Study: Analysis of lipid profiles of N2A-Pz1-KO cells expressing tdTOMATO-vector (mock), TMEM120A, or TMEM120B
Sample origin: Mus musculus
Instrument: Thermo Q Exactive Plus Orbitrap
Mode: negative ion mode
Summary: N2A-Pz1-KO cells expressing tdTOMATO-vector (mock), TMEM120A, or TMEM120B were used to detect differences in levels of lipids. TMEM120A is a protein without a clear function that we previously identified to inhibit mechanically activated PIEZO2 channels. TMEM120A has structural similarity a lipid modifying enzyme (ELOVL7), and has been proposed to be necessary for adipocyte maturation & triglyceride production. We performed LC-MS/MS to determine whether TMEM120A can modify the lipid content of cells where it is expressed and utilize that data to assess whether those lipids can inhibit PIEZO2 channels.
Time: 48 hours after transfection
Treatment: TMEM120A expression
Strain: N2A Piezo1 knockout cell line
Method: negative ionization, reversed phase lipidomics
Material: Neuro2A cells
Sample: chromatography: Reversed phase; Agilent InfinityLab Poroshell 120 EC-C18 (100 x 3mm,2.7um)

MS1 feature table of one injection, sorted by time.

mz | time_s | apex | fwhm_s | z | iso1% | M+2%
201.9576 | 367 | 8.8e4 | 4 | - | - | -
206.0071 | 368 | 8.0e4 | 16 | - | - | -
213.1498 | 371 | 1.2e5 | 5 | - | - | -
201.9576 | 371 | 8.5e4 | 8 | - | - | -
211.1341 | 373 | 1.0e5 | 7 | - | - | -
203.0232 | 377 | 6.7e4 | 21 | - | - | -
231.9786 | 377 | 6.5e4 | 5 | - | - | -
253.1446 | 383 | 4.0e5 | 13 | - | - | -
209.1548 | 383 | 7.7e4 | 12 | - | - | -
254.1480 | 385 | 6.1e4 | 12 | - | - | -
203.0327 | 385 | 3.7e5 | 4 | - | - | -
573.2319 | 386 | 6.5e4 | 16 | 1 | 29 | -
203.0327 | 389 | 3.4e5 | 2 | - | - | -
444.9727 | 389 | 1.5e5 | 19 | - | - | -
461.1817 | 390 | 2.2e5 | 16 | 1 | 29 | -
203.0327 | 392 | 3.6e5 | 7 | - | - | -
285.1262 | 395 | 1.6e5 | 17 | 1 | 21 | -
250.9761 | 395 | 1.3e5 | 25 | - | - | -
477.1766 | 396 | 5.4e4 | 13 | - | - | -
431.1713 | 396 | 4.8e4 | 9 | - | - | -
220.9960 | 397 | 6.3e4 | 15 | - | - | -
206.0071 | 398 | 7.8e4 | 17 | - | - | -
215.1653 | 398 | 5.9e4 | 20 | - | - | -
204.9425 | 400 | 9.7e4 | 17 | - | - | -
218.0064 | 401 | 1.6e5 | 5 | - | - | -
236.9713 | 402 | 1.3e5 | 8 | - | - | -
203.0327 | 403 | 3.5e5 | 16 | - | - | -
494.9694 | 405 | 2.3e5 | 39 | - | - | -
204.9425 | 405 | 1.1e5 | 6 | - | - | -
218.0064 | 406 | 1.6e5 | 4 | - | - | -
218.0064 | 409 | 1.4e5 | 3 | - | - | -
497.1672 | 409 | 4.8e4 | 54 | - | - | -
229.1445 | 411 | 6.7e4 | 15 | - | - | -
556.2894 | 413 | 2.7e5 | 17 | 1 | 28 | 5
223.0283 | 413 | 1.9e5 | 5 | - | - | -
218.0064 | 413 | 1.4e5 | 15 | - | - | -
229.1445 | 414 | 6.9e4 | 26 | - | - | -
241.0565 | 414 | 1.0e5 | 12 | - | - | -
220.9960 | 415 | 4.7e4 | 40 | - | - | -
269.1759 | 415 | 7.5e4 | 50 | - | - | -
223.0283 | 416 | 2.1e5 | 4 | 1 | 7 | 14
240.0593 | 417 | 1.7e5 | 16 | - | - | -
243.1601 | 418 | 9.3e4 | 17 | - | - | -
309.1707 | 419 | 2.2e5 | 12 | 1 | 18 | -
315.2289 | 419 | 5.2e4 | 24 | - | - | -
454.2211 | 420 | 9.8e4 | 16 | 1 | 23 | -
243.1601 | 421 | 9.8e4 | 8 | - | - | -
267.1602 | 422 | 1.3e5 | 56 | - | - | -
544.9659 | 422 | 8.2e4 | 20 | 1 | 16 | -
203.0326 | 422 | 3.5e5 | 4 | - | - | -
204.9424 | 422 | 1.2e5 | 7 | - | - | -
270.2075 | 423 | 7.8e4 | 14 | - | - | -
251.1653 | 423 | 7.5e4 | 18 | - | - | -
676.1972 | 425 | 8.4e4 | 25 | - | - | -
448.3068 | 425 | 5.4e4 | 11 | 1 | 31 | -
676.6988 | 426 | 5.4e4 | 46 | - | - | -
203.0327 | 427 | 3.4e5 | 7 | - | - | -
245.1758 | 429 | 1.8e5 | 16 | - | - | -
218.0064 | 429 | 1.2e5 | 4 | - | - | -
223.1340 | 429 | 9.2e4 | 5 | - | - | -
204.9425 | 430 | 1.2e5 | 5 | - | - | -
218.0064 | 432 | 1.2e5 | 7 | - | - | -
287.1501 | 432 | 6.7e4 | 10 | - | - | -
343.1761 | 432 | 4.9e4 | 66 | 1 | 31 | -
327.1814 | 433 | 7.1e4 | 57 | - | - | -
223.1340 | 434 | 1.2e5 | 10 | - | - | -
594.9632 | 438 | 6.6e4 | 17 | - | - | -
349.2788 | 441 | 9.0e4 | 11 | 1 | 11 | -
473.2181 | 442 | 2.1e5 | 11 | 1 | 30 | -
204.9425 | 442 | 1.2e5 | 13 | - | - | -
422.3276 | 445 | 5.8e4 | 13 | 1 | 26 | -
204.9425 | 447 | 1.1e5 | 4 | - | - | -
365.1758 | 451 | 4.7e4 | 23 | 1 | 31 | -
293.1793 | 453 | 7.7e4 | 13 | - | - | -
644.9600 | 454 | 6.8e4 | 14 | - | - | -
241.1810 | 454 | 8.3e4 | 33 | - | - | -
204.9425 | 455 | 1.1e5 | 7 | - | - | -
255.1967 | 456 | 1.3e5 | 19 | - | - | -
241.1446 | 458 | 1.7e5 | 40 | 1 | 18 | -
206.0071 | 458 | 8.0e4 | 51 | 1 | 11 | -
239.0597 | 460 | 7.4e4 | 19 | - | - | -
401.3020 | 460 | 1.3e5 | 12 | - | - | -
227.0540 | 461 | 1.1e5 | 12 | - | - | -
218.0317 | 461 | 1.0e5 | 4 | - | - | -
448.1741 | 461 | 8.3e4 | 11 | - | - | -
225.1497 | 462 | 3.9e5 | 34 | - | - | -
213.1497 | 462 | 1.4e5 | 15 | - | - | -
421.1552 | 462 | 1.2e5 | 12 | - | - | -
239.1290 | 462 | 8.9e4 | 20 | - | - | -
309.1742 | 463 | 6.3e4 | 13 | - | - | -
280.1667 | 464 | 8.0e4 | 13 | - | - | -
467.2438 | 466 | 2.7e5 | 23 | 1 | 30 | 7
362.2910 | 466 | 1.4e5 | 18 | - | - | -
226.1530 | 466 | 7.3e4 | 27 | - | - | -
431.1840 | 466 | 6.7e4 | 10 | - | - | -
243.1601 | 467 | 9.2e4 | 34 | - | - | -
498.2834 | 467 | 1.3e5 | 9 | 1 | 36 | -
249.1496 | 468 | 2.1e5 | 14 | 1 | 20 | -
409.1664 | 468 | 8.3e4 | 13 | 1 | 20 | -
333.1351 | 468 | 5.7e4 | 13 | - | - | -
350.1252 | 468 | 2.1e5 | 16 | 1 | 19 | -
204.9424 | 468 | 1.6e5 | 14 | - | - | -
201.1496 | 468 | 6.8e4 | 29 | - | - | -
323.1063 | 468 | 5.3e4 | 12 | - | - | -
553.2844 | 468 | 5.3e4 | 6 | - | - | -
266.1475 | 469 | 1.5e5 | 15 | - | - | -
674.1846 | 469 | 8.1e4 | 13 | - | - | -
694.9578 | 469 | 7.6e4 | 10 | - | - | -
222.0771 | 469 | 6.6e4 | 29 | - | - | -
229.1445 | 469 | 6.4e4 | 40 | - | - | -
429.1539 | 470 | 1.5e5 | 14 | - | - | -
267.1514 | 470 | 1.0e5 | 12 | 1 | 25 | -
551.0318 | 470 | 8.0e4 | 107 | - | - | -
371.1722 | 470 | 7.3e4 | 10 | - | - | -
511.1567 | 471 | 9.2e4 | 14 | - | - | -
309.1528 | 471 | 6.8e4 | 11 | - | - | -
663.2911 | 471 | 6.1e4 | 13 | 1 | 27 | -
510.2832 | 471 | 4.9e4 | 10 | - | - | -
280.1664 | 471 | 4.8e4 | 2 | - | - | -
271.1913 | 472 | 9.6e4 | 13 | - | - | -
311.2226 | 472 | 2.1e5 | 12 | - | - | -
379.1559 | 473 | 9.8e4 | 14 | 1 | 30 | -
208.0979 | 474 | 7.5e4 | 17 | - | - | -
593.1598 | 474 | 5.3e4 | 11 | - | - | -
234.9757 | 474 | 2.5e5 | 7 | - | - | -
203.0326 | 475 | 3.7e5 | 45 | - | - | -
469.0291 | 475 | 1.8e5 | 122 | - | - | -
495.3800 | 475 | 1.6e5 | 11 | 1 | 35 | -
314.0779 | 475 | 8.1e4 | 13 | - | - | -
697.0267 | 475 | 5.9e4 | 12 | - | - | -
299.1486 | 476 | 8.5e4 | 16 | - | - | -
223.1339 | 476 | 7.6e4 | 9 | - | - | -
313.0783 | 476 | 3.7e5 | 12 | 1 | 9 | 16
201.0255 | 476 | 1.9e5 | 8 | - | - | -
695.0297 | 477 | 5.8e4 | 14 | - | - | -
476.8760 | 477 | 5.8e4 | 21 | - | - | -
280.9308 | 477 | 1.2e5 | 21 | - | - | -
449.0417 | 477 | 8.8e4 | 83 | - | - | -
322.8986 | 477 | 5.4e4 | 19 | - | - | -
323.1896 | 478 | 3.0e5 | 16 | - | - | -
543.2568 | 478 | 6.9e4 | 12 | - | - | -
316.9074 | 479 | 3.4e5 | 24 | - | - | -
373.0104 | 479 | 1.5e5 | 107 | - | - | -
283.1551 | 479 | 7.8e4 | 92 | - | - | -
306.0263 | 479 | 7.1e4 | 19 | - | - | -
320.9015 | 480 | 2.2e5 | 23 | - | - | -
474.8790 | 480 | 7.5e4 | 24 | - | - | -
462.8531 | 480 | 4.6e4 | 19 | - | - | -
429.8769 | 480 | 2.4e5 | 23 | - | - | -
487.9009 | 480 | 1.3e5 | 19 | - | - | -
384.1427 | 481 | 7.9e4 | 24 | - | - | -
431.8739 | 482 | 1.9e5 | 22 | - | - | -
498.2470 | 482 | 1.1e5 | 22 | - | - | -
744.9540 | 482 | 6.7e4 | 10 | - | - | -
215.1652 | 483 | 1.6e5 | 5 | - | - | -
310.1773 | 483 | 9.3e4 | 8 | - | - | -
255.1602 | 483 | 2.2e5 | 29 | 1 | 21 | -
494.8856 | 483 | 1.5e5 | 23 | - | - | -
239.1263 | 483 | 1.0e5 | 22 | 1 | 17 | -
239.1652 | 483 | 9.8e4 | 29 | 1 | 19 | -
367.2119 | 483 | 7.7e4 | 12 | - | - | -
280.1667 | 483 | 7.3e4 | 8 | - | - | -
491.8690 | 484 | 1.6e5 | 23 | - | - | -
464.8502 | 484 | 9.3e4 | 21 | - | - | -
493.8660 | 484 | 1.5e5 | 23 | - | - | -
367.2160 | 484 | 1.0e5 | 17 | - | - | -
223.0200 | 485 | 3.9e5 | 47 | - | - | -
434.8647 | 485 | 2.1e5 | 23 | - | - | -
215.1652 | 485 | 2.0e5 | 5 | - | - | -
489.8720 | 485 | 1.0e5 | 18 | - | - | -
220.9906 | 485 | 5.0e4 | 84 | - | - | -
550.9098 | 485 | 4.7e4 | 21 | - | - | -
234.9758 | 485 | 2.2e5 | 9 | - | - | -
282.9279 | 485 | 1.1e5 | 22 | - | - | -
411.2421 | 485 | 7.4e4 | 15 | 1 | 22 | -
275.1685 | 486 | 3.8e5 | 3 | - | - | -
204.9424 | 486 | 1.7e5 | 21 | - | - | -
455.2413 | 486 | 1.3e5 | 9 | 1 | 22 | -
466.8473 | 486 | 9.8e4 | 19 | - | - | -
273.2071 | 486 | 7.1e4 | 13 | - | - | -
495.8631 | 486 | 7.1e4 | 21 | - | - | -
524.2989 | 486 | 9.1e4 | 16 | - | - | -
493.8918 | 487 | 8.6e4 | 19 | - | - | -
383.1759 | 487 | 6.0e4 | 12 | 1 | 23 | -
617.2733 | 487 | 1.4e5 | 13 | - | - | -
323.1684 | 488 | 5.9e4 | 19 | 1 | 23 | -
618.2769 | 489 | 5.4e4 | 10 | - | - | -
468.8443 | 489 | 5.4e4 | 19 | - | - | -
353.2001 | 489 | 3.5e5 | 11 | 1 | 18 | -
227.2017 | 489 | 8.7e4 | 17 | - | - | -
276.1718 | 489 | 7.8e4 | 10 | - | - | -
450.3587 | 489 | 5.7e4 | 12 | - | - | -
277.1444 | 489 | 5.6e4 | 14 | - | - | -
285.2070 | 490 | 1.2e5 | 16 | - | - | -
227.1653 | 490 | 7.9e4 | 107 | - | - | -
433.1403 | 490 | 6.9e4 | 19 | - | - | -
518.2520 | 490 | 6.4e4 | 16 | - | - | -
532.2675 | 490 | 5.3e4 | 10 | - | - | -
234.9757 | 491 | 2.1e5 | 13 | - | - | -
455.0135 | 491 | 8.6e4 | 96 | - | - | -
